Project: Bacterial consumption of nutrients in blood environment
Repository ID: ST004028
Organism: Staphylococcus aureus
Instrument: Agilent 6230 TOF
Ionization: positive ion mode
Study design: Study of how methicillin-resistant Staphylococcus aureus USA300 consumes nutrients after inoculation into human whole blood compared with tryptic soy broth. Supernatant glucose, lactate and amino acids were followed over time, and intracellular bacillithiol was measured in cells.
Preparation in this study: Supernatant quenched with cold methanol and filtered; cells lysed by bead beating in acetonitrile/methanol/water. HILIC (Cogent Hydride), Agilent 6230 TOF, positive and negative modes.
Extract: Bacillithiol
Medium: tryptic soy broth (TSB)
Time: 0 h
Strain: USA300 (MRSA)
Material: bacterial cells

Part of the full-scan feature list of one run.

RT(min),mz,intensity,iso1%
9.24,263.190,8.4e3,-
9.24,523.409,7.6e3,-
9.24,524.392,7.5e3,-
9.24,335.972,7.0e3,-
9.26,654.475,1.3e4,42
9.26,352.902,1.1e4,-
9.28,413.309,9.1e3,-
9.28,525.388,7.5e3,-
9.29,155.060,2.4e4,-
9.29,413.317,1.0e4,-
9.29,466.333,7.1e3,-
9.31,341.261,8.5e3,-
9.33,556.865,1.2e4,-
9.33,284.915,8.0e3,-
9.33,385.166,7.0e3,-
9.34,473.107,3.2e4,-
9.34,251.119,1.1e4,-
9.36,446.892,1.3e4,-
9.36,510.334,1.0e4,-
9.36,250.184,7.5e3,-
9.38,417.045,3.5e4,-
9.38,517.309,2.3e4,52
9.38,543.318,1.9e4,54
9.38,145.110,1.7e4,-
9.38,378.905,1.7e4,-
9.38,611.309,1.1e4,50
9.38,420.890,1.0e4,-
9.38,645.298,9.0e3,-
9.39,464.340,2.0e4,56
9.39,265.179,1.8e4,-
9.39,577.316,1.2e4,63
9.39,585.275,1.2e4,-
9.39,488.877,1.1e4,-
9.39,185.164,8.3e3,-
9.39,551.807,7.0e3,-
9.41,491.304,1.7e4,50
9.41,167.095,1.5e4,-
9.41,551.315,1.1e4,-
9.41,322.194,9.1e3,-
9.41,369.262,7.9e3,-
